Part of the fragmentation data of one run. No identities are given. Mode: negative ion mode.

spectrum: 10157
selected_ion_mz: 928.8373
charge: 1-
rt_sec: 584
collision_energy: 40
ms2:
  301.0020: 9999
  221.7565: 5605
  300.9412: 3542
  633.4170: 2612
  317.2591: 2445
  137.1372: 2232

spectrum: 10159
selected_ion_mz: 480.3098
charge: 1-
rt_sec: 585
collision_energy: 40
ms2:
  255.2328: 9999
  480.3094: 4946
  78.9578: 1152
  224.0688: 714
  168.0423: 291
  152.9949: 230

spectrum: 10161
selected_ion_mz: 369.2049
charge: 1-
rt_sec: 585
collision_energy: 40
ms2:
  301.2173: 9999
  369.2045: 6269
  164.9267: 294

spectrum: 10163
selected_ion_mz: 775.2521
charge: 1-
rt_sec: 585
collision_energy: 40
ms2:
  214.0947: 9999
  301.0107: 1371
  300.9705: 1006
  571.2952: 854
  301.1118: 668
  308.8385: 610
  340.2041: 608

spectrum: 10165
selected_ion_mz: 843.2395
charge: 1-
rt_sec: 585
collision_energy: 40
ms2:
  215.2076: 9999
  215.1812: 4262
  301.0022: 3281
  59.0130: 1488
  549.5327: 1301
  188.8458: 1216
  162.1384: 1203
  339.3352: 1182
  785.9850: 1096
  152.0397: 1022

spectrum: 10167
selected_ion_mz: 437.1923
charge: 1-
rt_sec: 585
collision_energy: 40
ms2:
  369.2047: 9999
  301.2175: 8485
  300.9964: 3769
  112.9861: 2279
  164.9274: 1167
  232.9178: 781
  271.9900: 748
  118.9255: 572
  355.9231: 551
  51.9363: 539

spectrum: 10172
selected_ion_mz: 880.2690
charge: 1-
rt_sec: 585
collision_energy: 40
ms2:
  300.9809: 9999
  112.9853: 4087
  609.0239: 2954
  232.1064: 2459
  66.9382: 2167

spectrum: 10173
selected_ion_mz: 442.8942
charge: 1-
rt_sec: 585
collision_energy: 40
ms2:
  102.9558: 9999
  215.0910: 6127
  238.9318: 4038
  170.9458: 2651
  215.1173: 2539
  112.9854: 2123
  301.0027: 1972
  306.9230: 917
  300.9677: 742
  253.2457: 695
  245.0336: 689
  223.2358: 669
  50.0371: 640
  336.2357: 606

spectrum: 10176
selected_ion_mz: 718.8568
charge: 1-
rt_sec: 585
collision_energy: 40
ms2:
  300.9973: 9999
  710.7394: 2856
  255.2357: 2016
  171.1041: 1964
  138.9279: 1376
  279.2343: 1189
  66.9021: 1060
  139.0685: 1027

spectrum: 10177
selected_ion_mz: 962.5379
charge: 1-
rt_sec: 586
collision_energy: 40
ms2:
  300.9938: 9999
  710.2047: 1880
  503.7905: 1597
  710.3223: 1522
  750.6539: 1362
  648.6472: 1328
  508.7568: 1252

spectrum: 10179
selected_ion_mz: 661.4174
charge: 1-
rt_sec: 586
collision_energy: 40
ms2:
  255.2368: 9999
  125.0975: 9265
  112.9856: 6057
  78.9583: 4875
  221.7413: 4751
  301.0302: 4682
  221.7614: 4375
  187.0978: 3872
  300.9580: 3861
  404.7367: 3673
  460.8235: 3471
  428.5222: 3190
  450.8242: 3188
  321.2062: 3138

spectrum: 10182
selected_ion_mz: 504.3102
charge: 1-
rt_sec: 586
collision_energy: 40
ms2:
  279.2331: 9999
  504.3107: 6435
  213.8733: 2328
  78.9578: 1478
  213.8471: 929
  224.0701: 616
  301.0095: 565
  300.9684: 439
  279.2680: 373
  307.2642: 370
  152.9952: 352
  242.0801: 342
  168.0421: 234
  307.8528: 208

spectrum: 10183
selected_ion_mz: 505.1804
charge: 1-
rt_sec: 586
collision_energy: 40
ms2:
  369.2046: 9999
  301.2169: 9335
  280.2365: 4599
  300.9888: 4382
  112.9846: 2380
  279.2350: 2125
  164.9287: 1443
  78.9584: 1049
  174.9576: 682
  146.9610: 681
  158.9573: 470
  76.8998: 437
  76.0651: 404

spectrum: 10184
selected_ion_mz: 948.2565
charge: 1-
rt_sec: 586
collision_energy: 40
ms2:
  300.9970: 9999
  710.3248: 2597
  114.9625: 1670
  707.3240: 1510
  546.9402: 1482
  265.3262: 1387

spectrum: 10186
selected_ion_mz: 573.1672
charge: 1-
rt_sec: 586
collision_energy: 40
ms2:
  152.9950: 9999
  78.9580: 7801
  255.2333: 7267
  369.2054: 5698
  301.2172: 5238
  256.2368: 4856
  257.2393: 4453
  300.9871: 4453
  112.9849: 3059
  241.0121: 2923
  96.9686: 2530
  243.0171: 2480
  154.9997: 1901
  153.9988: 1665

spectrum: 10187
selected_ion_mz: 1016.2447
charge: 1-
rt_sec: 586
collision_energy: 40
ms2:
  216.8002: 9999
  300.9937: 3615
  482.9973: 1505
  636.2485: 1470
  926.2446: 1337
  840.1724: 1293
  306.9662: 1280
  286.1140: 1137

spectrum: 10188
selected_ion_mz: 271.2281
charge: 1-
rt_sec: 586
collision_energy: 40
ms2:
  271.2280: 9999
  225.2224: 4338
  204.9920: 630
  250.9955: 471
  230.9888: 341
  202.9946: 324
  158.8716: 236
  50.9303: 186

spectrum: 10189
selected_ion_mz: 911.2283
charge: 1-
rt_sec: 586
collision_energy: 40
ms2:
  213.7968: 9999
  300.9777: 2810
  213.8223: 2114
  219.0867: 723
  307.3334: 721
  179.9342: 708
  70.9797: 570

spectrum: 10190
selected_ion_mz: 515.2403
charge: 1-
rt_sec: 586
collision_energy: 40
ms2:
  174.9554: 9999
  242.9435: 4880
  146.9602: 4543
  279.2333: 2264
  447.2519: 1778
  310.9292: 1383
  213.8005: 1089
  118.9661: 515
  300.9974: 487
  78.9584: 415
  213.7631: 407
  221.7494: 406
  167.0120: 354
  110.9848: 305

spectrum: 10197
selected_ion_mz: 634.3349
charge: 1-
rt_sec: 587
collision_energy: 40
ms2:
  301.0118: 9999
  112.9857: 9594
  300.9687: 7675
  100.9849: 3020
  78.8996: 2868
  227.8896: 2761
  88.0662: 2641

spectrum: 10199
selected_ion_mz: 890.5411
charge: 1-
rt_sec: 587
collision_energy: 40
ms2:
  300.9935: 9999
  711.1902: 2350
  711.0669: 1876
  448.7161: 1389
  301.0252: 1346
  555.3912: 1274
  364.0599: 1229
  324.1618: 1215
  823.9368: 1167

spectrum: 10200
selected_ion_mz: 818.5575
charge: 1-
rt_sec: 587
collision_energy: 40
ms2:
  213.8632: 9999
  213.8367: 7323
  300.9836: 4587
  162.1891: 1086
  63.0016: 924

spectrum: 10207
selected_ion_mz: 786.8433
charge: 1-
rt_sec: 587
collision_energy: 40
ms2:
  301.0064: 9999
  710.3990: 3469
  145.0255: 2727
  334.1541: 2627
  89.0555: 2500
  77.9060: 2494
  616.0288: 2190

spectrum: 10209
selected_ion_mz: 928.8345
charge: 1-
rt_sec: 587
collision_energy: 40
ms2:
  300.9721: 9999
  301.0161: 5463
  710.7096: 4409
  848.8088: 3364
  363.1205: 3051
  299.2012: 2995
  165.9462: 2820
  335.6748: 2807

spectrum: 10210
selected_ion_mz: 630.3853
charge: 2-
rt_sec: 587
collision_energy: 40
ms2:
  630.3767: 9999
  279.2328: 9281
  152.9946: 3603
  301.0097: 2685
  300.9653: 1614
  710.2067: 1060
  280.2376: 819
  350.1369: 663
  171.1023: 589
  409.8009: 531
  104.8914: 481
  93.9199: 452
  112.9847: 425
  94.4375: 424

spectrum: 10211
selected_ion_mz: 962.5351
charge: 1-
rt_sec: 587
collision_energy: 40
ms2:
  300.9982: 9999
  709.7468: 2558
  137.8670: 1642
  244.7977: 1557
  170.9426: 1321

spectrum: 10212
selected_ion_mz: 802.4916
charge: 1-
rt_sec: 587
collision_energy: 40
ms2:
  300.9671: 9999
  301.0193: 7533
  221.7450: 7446
  152.9965: 5727
  221.7657: 5205
  129.8361: 4384
  405.4421: 4191
  406.8352: 4184
  279.2390: 4050
  156.8465: 3833

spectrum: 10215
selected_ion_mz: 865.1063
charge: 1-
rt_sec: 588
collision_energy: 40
ms2:
  213.6171: 9999
  300.9735: 1843
  62.4563: 914
  105.3173: 575
  60.0931: 544
  418.3083: 541
  132.7968: 494
  420.5706: 493
  201.5452: 464
  98.2371: 462
  69.9445: 452

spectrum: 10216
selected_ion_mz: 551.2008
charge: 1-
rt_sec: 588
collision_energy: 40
ms2:
  483.2752: 9999
  255.2332: 9428
  152.9951: 3625
  279.2335: 3462
  415.2263: 1954
  78.9579: 1233
  301.0063: 943
  483.2118: 804
  227.0347: 380
  300.9650: 338
  255.2051: 309
  112.9859: 269
  269.2538: 261

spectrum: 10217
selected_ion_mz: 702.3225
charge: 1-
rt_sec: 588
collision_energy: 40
ms2:
  214.2307: 9999
  214.2046: 5683
  300.9919: 4475
  112.9849: 1897
  53.9772: 1100
  114.0956: 1081
  260.9239: 1050
  78.9584: 1031
  551.0557: 1004
  257.2398: 994
  598.3997: 988

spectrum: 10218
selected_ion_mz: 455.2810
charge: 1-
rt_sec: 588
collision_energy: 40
ms2:
  455.2875: 9999
  109.0647: 7880
  112.9846: 4477
  179.0345: 2915
  114.9886: 1992
  301.2581: 1771
  181.0519: 1758
  135.0455: 1712
  300.9919: 1621
  411.3327: 1606
  123.0453: 1455
  250.9680: 1373
  107.0502: 1218
  248.9627: 1117

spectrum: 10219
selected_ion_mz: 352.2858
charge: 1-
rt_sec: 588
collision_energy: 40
ms2:
  88.0393: 9999
  352.2866: 8676
  300.9756: 763
  148.9577: 551
  56.8892: 250

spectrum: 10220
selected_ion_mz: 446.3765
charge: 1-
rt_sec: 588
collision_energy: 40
ms2:
  446.3765: 9999
  174.9554: 7802
  163.0757: 4348
  242.9433: 3779
  146.9603: 3598
  300.9871: 971
  118.9659: 568
  310.9318: 348
  252.9792: 321
  67.8830: 295
  190.7772: 288
  236.9666: 283

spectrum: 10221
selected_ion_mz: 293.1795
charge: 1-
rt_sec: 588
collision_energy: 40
ms2:
  293.1796: 9999
  96.9590: 7026
  89.0233: 2170
  157.0114: 1548
  221.1578: 666
  273.0002: 583
  236.1071: 405
  252.9914: 356
  220.1492: 260
  92.9952: 233
  104.0873: 192
  92.0842: 170

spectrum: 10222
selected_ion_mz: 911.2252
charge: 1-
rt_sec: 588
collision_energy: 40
ms2:
  214.1466: 9999
  300.9957: 3047
  214.1720: 3012
  790.2951: 1207
  159.1844: 992
  589.5837: 848
  347.8087: 829

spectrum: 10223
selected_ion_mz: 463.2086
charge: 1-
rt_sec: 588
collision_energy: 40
ms2:
  395.2211: 9999
  214.1297: 6039
  112.9858: 4816
  214.1696: 4702
  300.9958: 3252
  221.7544: 2440
  190.9293: 2119
  327.2362: 1931
  146.9386: 1776
  221.7764: 1390
  152.9974: 1278
  257.0629: 1230
  206.8632: 1224
  162.1245: 1191

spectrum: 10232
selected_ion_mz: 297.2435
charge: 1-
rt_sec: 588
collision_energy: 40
ms2:
  297.2436: 9999
  251.2378: 1839
  149.0092: 1313
  160.9752: 1070
  256.9874: 675
  132.9813: 635
  276.9925: 628
  228.9915: 552
  264.9875: 532
  102.9564: 381
  92.9272: 346
  236.9996: 269
  281.0168: 260
  279.2351: 234

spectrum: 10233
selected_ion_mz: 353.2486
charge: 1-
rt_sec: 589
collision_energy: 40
ms2:
  148.9565: 9999
  88.0394: 8567
  96.9589: 6062
  216.9443: 5505
  116.9287: 4577
  301.0132: 4363
  300.9691: 4166
  99.9255: 2764
  337.2213: 2597
  120.9621: 2467
  284.9349: 2204
  312.9930: 1810
  251.1601: 1374
  333.0211: 1320

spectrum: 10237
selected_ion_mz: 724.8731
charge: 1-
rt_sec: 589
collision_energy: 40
ms2:
  214.0110: 9999
  213.9875: 3535
  300.9759: 3376
  214.0342: 1769
  112.9853: 1538
  214.0433: 1439
  607.5651: 989
  411.8881: 828
  68.8865: 826
  536.5288: 804
  468.0352: 765
  208.2038: 744
  58.9707: 733

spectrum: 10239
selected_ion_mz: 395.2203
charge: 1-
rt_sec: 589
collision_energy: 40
ms2:
  327.2332: 9999
  395.2208: 9828
  283.2433: 4570
  190.9277: 1980
  146.9378: 1902
  102.9476: 1782
  59.0132: 1191
  300.9700: 846
  301.0140: 773
  349.3144: 410
  327.1934: 359
  229.1990: 317
  363.0793: 272
  191.1814: 243

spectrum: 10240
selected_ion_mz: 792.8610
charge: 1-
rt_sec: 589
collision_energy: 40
ms2:
  300.9893: 9999
  709.9431: 1747
  176.0040: 1567
  304.9087: 1470
  453.8305: 1455

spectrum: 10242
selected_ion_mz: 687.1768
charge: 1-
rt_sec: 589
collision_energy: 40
ms2:
  300.9906: 9999
  279.2365: 3169
  483.2816: 2661
  152.9972: 2057
  255.2377: 1687
  281.2484: 1653
  312.9781: 1647
  516.5631: 1505
  553.2738: 1487
  294.1848: 1467
  115.9744: 1352
  129.8806: 1221

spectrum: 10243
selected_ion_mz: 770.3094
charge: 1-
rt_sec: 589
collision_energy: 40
ms2:
  301.0112: 9999
  279.2378: 9081
  300.9674: 7826
  78.9584: 5859
  59.0128: 5659
  112.9850: 5414
  152.9964: 3801
  291.6820: 3171
  118.8529: 3017
  83.9366: 3003

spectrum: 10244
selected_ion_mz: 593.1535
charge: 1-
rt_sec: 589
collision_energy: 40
ms2:
  112.9850: 9999
  301.0079: 6977
  321.2050: 5790
  253.2201: 4292
  300.9646: 3525
  279.2363: 2016
  180.9741: 1701
  120.9180: 1229
  62.9260: 1166

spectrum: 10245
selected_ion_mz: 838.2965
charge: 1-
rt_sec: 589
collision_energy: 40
ms2:
  300.9861: 9999
  221.7617: 3571
  159.0628: 2658
  78.9581: 2309
  301.1015: 2134
  324.2697: 2086
  63.9004: 1719

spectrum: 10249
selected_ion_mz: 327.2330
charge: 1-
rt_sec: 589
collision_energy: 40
ms2:
  327.2330: 9999
  283.2432: 4509
  59.0126: 953
  229.1958: 731
  300.9801: 404
  177.1657: 191
  283.2088: 154
  107.0860: 152
  249.1902: 149
  191.1822: 133
  255.2119: 118
  163.1498: 112
  121.1020: 112

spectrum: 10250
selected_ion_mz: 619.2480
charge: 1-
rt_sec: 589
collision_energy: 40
ms2:
  215.1697: 9999
  483.2818: 4812
  255.2327: 4636
  300.9904: 3508
  279.2373: 3020
  152.9962: 2313
  415.2300: 1980
  483.2120: 1880
  112.9854: 1734
  215.1451: 986
  84.0180: 955
  99.1240: 934
  553.8908: 887
  123.0988: 840

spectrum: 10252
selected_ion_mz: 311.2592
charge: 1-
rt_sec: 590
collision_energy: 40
ms2:
  174.9554: 9999
  311.2593: 5351
  146.9603: 4826
  149.0963: 848
  118.9652: 731
  242.9428: 631
  267.2689: 453
  183.0112: 234
  293.2484: 218

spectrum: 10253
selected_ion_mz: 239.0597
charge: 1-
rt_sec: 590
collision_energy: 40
ms2:
  223.0281: 9999
  102.9557: 4287
  91.0209: 651
  74.9897: 626
  222.9930: 323
  112.9857: 314
  190.9946: 222
  218.9886: 211

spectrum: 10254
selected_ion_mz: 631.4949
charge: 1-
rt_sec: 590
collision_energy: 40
ms2:
  300.9953: 9999
  301.2212: 9526
  280.2412: 7277
  152.9962: 6584
  78.9583: 4750
  295.6963: 4106
  281.3097: 3991
  442.8416: 3555
  306.6836: 3452
  237.9463: 3260
  116.0951: 3113
  90.9820: 3053

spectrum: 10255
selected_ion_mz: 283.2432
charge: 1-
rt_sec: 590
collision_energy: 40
ms2:
  283.2437: 9999
  262.9981: 2576
  216.9932: 1468
  214.9948: 1462
  223.0034: 1113
  194.9899: 1090
  202.9934: 1033
  242.9878: 1017
  268.0429: 903
  120.0737: 877
  235.0011: 839
  178.9944: 835
  168.8268: 822
  166.9951: 771

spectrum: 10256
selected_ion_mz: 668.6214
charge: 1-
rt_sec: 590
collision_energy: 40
ms2:
  668.6216: 9999
  301.0053: 2754
  323.3360: 2553
  221.7548: 2336
  369.3421: 2079
  603.5176: 1312
  433.0494: 1247
  519.6263: 1156
  334.9163: 1127
  300.9481: 1092
  433.3203: 1033
  82.9189: 1003
  87.9863: 947

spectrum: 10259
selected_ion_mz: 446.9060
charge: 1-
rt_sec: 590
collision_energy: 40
ms2:
  174.9555: 9999
  146.9603: 4462
  242.9433: 4257
  163.0757: 2427
  279.2331: 2320
  310.9358: 519
  118.9662: 392
  225.0103: 385
  78.9585: 370
  301.0056: 246
  174.9308: 235
  300.9673: 228

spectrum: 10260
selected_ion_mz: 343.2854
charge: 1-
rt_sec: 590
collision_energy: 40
ms2:
  343.2854: 9999
  72.9919: 2492
  75.0076: 804
  300.9876: 142
  255.2371: 100
  283.0033: 69
  322.9974: 68
  206.8995: 67
  302.9902: 58

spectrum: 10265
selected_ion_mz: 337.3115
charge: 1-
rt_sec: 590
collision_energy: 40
ms2:
  337.3140: 9999
  96.9592: 1222
  300.9865: 848
  132.9788: 282
  225.2224: 241
  75.0078: 226
  316.9881: 185
  276.9897: 147
  293.2870: 128
  200.9673: 122
  252.9936: 110
  232.9838: 104
  141.9965: 102
  245.9636: 97

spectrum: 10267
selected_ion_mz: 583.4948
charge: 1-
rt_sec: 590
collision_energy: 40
ms2:
  174.9554: 9999
  242.9434: 4702
  146.9604: 3635
  310.9306: 2093
  253.2171: 1474
  378.9172: 849
  221.7485: 343
  118.9661: 288
  300.9719: 247
  174.9306: 218

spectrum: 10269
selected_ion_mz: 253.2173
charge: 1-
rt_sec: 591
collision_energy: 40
ms2:
  253.2174: 9999
  216.9592: 143
  216.9333: 83
  235.2099: 67

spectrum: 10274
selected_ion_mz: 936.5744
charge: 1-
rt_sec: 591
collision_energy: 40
ms2:
  279.2340: 9999
  415.2261: 6835
  300.9716: 5561
  301.0153: 3303
  709.5608: 2251
  152.9959: 1784
  475.2885: 1431
  647.9397: 1262
  462.4526: 1222

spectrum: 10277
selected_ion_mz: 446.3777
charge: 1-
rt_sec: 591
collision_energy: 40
ms2:
  174.9555: 9999
  446.3755: 8329
  242.9435: 4545
  146.9602: 4416
  163.0758: 3457
  301.0021: 1305
  310.9349: 687
  118.9663: 618
  428.3290: 320

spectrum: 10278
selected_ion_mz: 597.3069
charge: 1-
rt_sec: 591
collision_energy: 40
ms2:
  597.3071: 9999
  152.9951: 6064
  281.2495: 3962
  78.9578: 2866
  221.7433: 1361
  221.7650: 1326
  301.0087: 1090
  241.0145: 859
  315.0568: 699
  302.8590: 633
  176.0888: 575
  114.0272: 568

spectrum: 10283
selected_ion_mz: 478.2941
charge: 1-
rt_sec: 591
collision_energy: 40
ms2:
  478.2944: 9999
  78.9579: 7939
  171.0057: 2536
  152.9951: 2507
  96.9685: 726
  404.2588: 211
  410.2406: 207
  220.1615: 180

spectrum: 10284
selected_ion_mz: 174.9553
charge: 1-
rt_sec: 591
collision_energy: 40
ms2:
  146.9603: 9999
  118.9652: 3991
  174.9555: 1514
  160.9761: 522

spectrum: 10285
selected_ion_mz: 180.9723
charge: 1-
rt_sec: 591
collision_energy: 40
ms2:
  112.9845: 9999
  149.0089: 330
  101.0235: 281
  71.0128: 252
  166.0268: 232
  59.0126: 225
  89.0234: 219

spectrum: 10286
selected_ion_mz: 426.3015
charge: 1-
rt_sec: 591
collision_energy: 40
ms2:
  426.3015: 9999
  164.0708: 4838
  147.0441: 1975
  91.0542: 582
  214.0065: 350
  72.0079: 313
  214.0269: 299
  58.0286: 274
  300.9920: 213
  213.9855: 157
  103.0552: 114
  290.2526: 103

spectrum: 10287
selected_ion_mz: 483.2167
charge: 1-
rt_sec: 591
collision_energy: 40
ms2:
  255.2331: 9999
  152.9950: 2756
  78.9579: 918
  301.0028: 358
  227.0324: 337

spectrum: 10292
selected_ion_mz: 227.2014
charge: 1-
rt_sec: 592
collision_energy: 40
ms2:
  227.2015: 9999
  158.9778: 4587
  130.9827: 4050
  152.9951: 3430
  78.9580: 1112
  214.0160: 858
  114.9876: 785
  213.9956: 740
  210.9769: 515
  163.0003: 497
  102.9887: 492
  217.9920: 480
  142.9932: 473
  206.9897: 434

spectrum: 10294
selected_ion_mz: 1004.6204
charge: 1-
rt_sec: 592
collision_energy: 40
ms2:
  214.1465: 9999
  483.2816: 3073
  255.2368: 3020
  279.2369: 1592
  300.9773: 1482
  214.1217: 1279
  152.9958: 995
  365.1825: 796
  587.5289: 723
  208.9601: 718
  964.9035: 716
  696.9969: 703
  104.1302: 686

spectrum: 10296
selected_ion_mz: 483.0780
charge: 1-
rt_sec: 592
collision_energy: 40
ms2:
  255.2330: 9999
  152.9950: 2763
  78.9579: 1207
  227.0319: 339

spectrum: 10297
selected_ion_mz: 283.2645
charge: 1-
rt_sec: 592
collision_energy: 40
ms2:
  283.2674: 9999
  262.9947: 285
  242.9883: 264
  194.9888: 228
  166.9929: 203
  216.9905: 187
  107.0861: 174
  254.9891: 173
  214.9948: 172
  223.0006: 170
  270.8781: 147
  266.9661: 147
  90.0776: 139
  52.0435: 120

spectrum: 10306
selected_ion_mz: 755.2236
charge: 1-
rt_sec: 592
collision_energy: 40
ms2:
  279.2331: 9999
  78.9579: 7416
  152.9954: 5971
  300.9888: 2605
  295.2306: 1712
  277.2216: 1645
  280.2395: 1523
  634.1769: 785
  447.4909: 695
  61.0804: 693
  395.0183: 680
  127.8788: 558
  105.0284: 552

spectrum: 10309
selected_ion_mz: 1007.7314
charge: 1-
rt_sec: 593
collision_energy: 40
ms2:
  279.2327: 9999
  1007.7327: 5058
  300.9814: 2473
  255.2352: 2068
  301.0156: 1114
  931.9236: 1103
  342.3684: 1019
  295.3109: 978
  346.8373: 947
  537.3170: 920

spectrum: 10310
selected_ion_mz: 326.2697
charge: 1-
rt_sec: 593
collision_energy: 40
ms2:
  300.9821: 9999
  74.0241: 2880
  314.0434: 1991
  84.9298: 1597

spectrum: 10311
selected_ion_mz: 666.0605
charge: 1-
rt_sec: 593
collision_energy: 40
ms2:
  666.0590: 9999
  300.9948: 3850
  221.7535: 2261
  184.0413: 1467
  228.2082: 1286
  128.9337: 1201
  82.9414: 1169
  174.1941: 1141
  150.8752: 1136
  61.0012: 993
  80.0495: 986

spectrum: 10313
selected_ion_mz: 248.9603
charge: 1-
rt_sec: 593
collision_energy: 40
ms2:
  112.9845: 9999
  180.9724: 340

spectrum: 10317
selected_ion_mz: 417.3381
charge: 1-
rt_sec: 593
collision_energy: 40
ms2:
  281.2397: 9999
  417.3376: 8529
  279.2332: 3706
  280.2369: 2566
  152.9950: 1867
  214.0193: 1043
  154.9999: 949
  213.9991: 933
  300.9892: 720
  154.0003: 705
  214.0432: 482
  78.9584: 428
  389.3486: 380
  213.9805: 293

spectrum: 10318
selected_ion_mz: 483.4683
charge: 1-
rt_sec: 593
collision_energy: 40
ms2:
  255.2329: 9999
  152.9950: 3050
  78.9578: 1176
  227.0327: 393
  215.0536: 364
  215.0307: 270
  213.9794: 227

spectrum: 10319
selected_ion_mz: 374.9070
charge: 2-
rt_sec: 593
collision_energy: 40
ms2:
  214.9644: 9999
  102.9559: 5576
  300.9832: 3205
  112.9855: 1570
  238.9333: 1074
  62.4156: 974
  359.0136: 922
  178.2498: 826
  472.7711: 812
  62.4122: 793
  433.7670: 774
  75.9586: 750
  354.3564: 741
  68.1136: 739

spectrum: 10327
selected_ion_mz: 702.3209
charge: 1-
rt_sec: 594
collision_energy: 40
ms2:
  301.0060: 9999
  112.9856: 7885
  300.9659: 7875
  656.8881: 5068
  311.7709: 5000
  254.1801: 4423
  389.8502: 4235
  115.9047: 4118

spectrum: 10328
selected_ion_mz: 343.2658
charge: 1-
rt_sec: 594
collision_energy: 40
ms2:
  72.9919: 9999
  75.0076: 3565
  214.0987: 2376
  135.0458: 480
  301.2576: 398
  301.0106: 375
  302.9894: 356
  122.0372: 347
  81.0336: 328
  300.9711: 301
  206.8994: 281
  322.9952: 278

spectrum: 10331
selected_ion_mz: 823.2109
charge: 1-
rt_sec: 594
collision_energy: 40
ms2:
  300.9754: 9999
  301.0166: 3396
  710.6743: 3235
  272.9316: 1739
  618.6969: 1609
  106.8573: 1556
  125.0853: 1452
  314.3625: 1398

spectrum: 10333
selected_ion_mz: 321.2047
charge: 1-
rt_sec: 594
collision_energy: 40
ms2:
  253.2175: 9999
  321.2065: 8339
  215.8223: 1919
  300.9922: 1725
  96.9597: 1110
  215.7862: 1014
  277.2563: 1001
  221.7617: 874
  252.9905: 814
  116.9289: 718
  254.9890: 654
  216.9919: 634
  215.8597: 479

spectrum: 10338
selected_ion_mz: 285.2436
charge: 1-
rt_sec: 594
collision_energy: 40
ms2:
  285.2438: 9999
  239.2379: 5268
  215.0984: 344
  237.2228: 312
  148.9566: 262
  264.9900: 169
  215.0724: 166
  120.9603: 151
  244.9850: 131
  267.2335: 125
  216.9905: 122
  211.2062: 108

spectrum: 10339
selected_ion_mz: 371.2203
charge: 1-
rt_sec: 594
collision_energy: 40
ms2:
  303.2331: 9999
  371.2207: 6459
  300.9936: 805
  259.2431: 568
  59.0128: 475
  303.1969: 357
  112.9855: 288

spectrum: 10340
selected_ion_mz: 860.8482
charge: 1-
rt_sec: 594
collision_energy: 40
ms2:
  78.9578: 9999
  279.2341: 4760
  281.2481: 4179
  241.0123: 3952
  280.2367: 3466
  152.9970: 2934
  282.2553: 2905
  96.9695: 2434
  301.0053: 1728
  242.0161: 898
  793.1346: 888
  223.0011: 842
  136.9765: 707
  73.0594: 665

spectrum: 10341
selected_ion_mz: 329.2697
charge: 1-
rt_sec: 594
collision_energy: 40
ms2:
  329.2706: 9999
  72.9920: 1927
  75.0084: 597
  90.9333: 572
  300.9702: 546
  146.9244: 532
  301.0107: 440
  192.9300: 402
  240.9904: 359
  288.9944: 323
  268.9874: 269
  259.1140: 202
  76.9846: 197

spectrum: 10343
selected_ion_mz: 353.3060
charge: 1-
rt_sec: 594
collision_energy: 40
ms2:
  353.3109: 9999
  285.2433: 2302
  96.9588: 1800
  148.9561: 1651
  215.9527: 1559
  216.9439: 1152
  239.2374: 1112
  309.2842: 833
  215.9779: 604
  120.9618: 508
  300.9760: 458
  312.9953: 311
  301.0113: 298
  114.0556: 267

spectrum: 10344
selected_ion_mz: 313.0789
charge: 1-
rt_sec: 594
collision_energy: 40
ms2:
  283.2642: 9999
  255.2329: 6968
  91.0209: 6370
  74.9896: 1675
  215.9621: 789
  93.0010: 643
  265.2557: 424
  283.2314: 398
  221.7484: 394
  252.9915: 371
  264.9898: 306
  273.0006: 295
  255.2054: 278
  176.9614: 259

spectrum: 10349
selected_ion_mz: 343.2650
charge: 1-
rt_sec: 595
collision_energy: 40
ms2:
  72.9919: 9999
  75.0076: 3029
  301.2587: 603
  81.0340: 469
  122.0372: 419
  135.0458: 368
  322.9965: 360
  300.9777: 338
  302.9909: 317

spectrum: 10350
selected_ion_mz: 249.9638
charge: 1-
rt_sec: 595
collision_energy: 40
ms2:
  112.9845: 9999
  113.9881: 9564
  205.1621: 757
  206.1652: 514
  181.9770: 360
  50.9322: 316

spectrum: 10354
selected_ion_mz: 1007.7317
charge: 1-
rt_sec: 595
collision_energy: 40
ms2:
  279.2327: 9999
  300.9802: 7885
  1007.7343: 6279
  710.6529: 2275
  162.7936: 1332
  81.8937: 1091

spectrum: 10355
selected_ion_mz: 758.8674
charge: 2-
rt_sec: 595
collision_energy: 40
ms2:
  221.7549: 9999
  301.0127: 8770
  300.9654: 8508
  255.2317: 6486
  295.2274: 5168
  221.7341: 5136
  197.3705: 5013
  152.7528: 4758
  431.7942: 4587
  792.9100: 4516
  279.2348: 4445
  149.6685: 4317
  221.7805: 4214
  327.8858: 3889

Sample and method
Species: Triticum aestivum
MS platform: Thermo Q Exactive HF-X Orbitrap
Study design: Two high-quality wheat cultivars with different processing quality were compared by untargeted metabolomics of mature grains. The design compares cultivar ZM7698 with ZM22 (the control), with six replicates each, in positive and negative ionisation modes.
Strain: Zhoumai 22
Material: grain
Extract: 80% methanol
Method: negative polarity, C18
Run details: cultivar: ZM22
Study: Comparative untargeted metabolomics analysis the wheat grains in cultivars zhengmai 7698 and zhoumai 22
Repository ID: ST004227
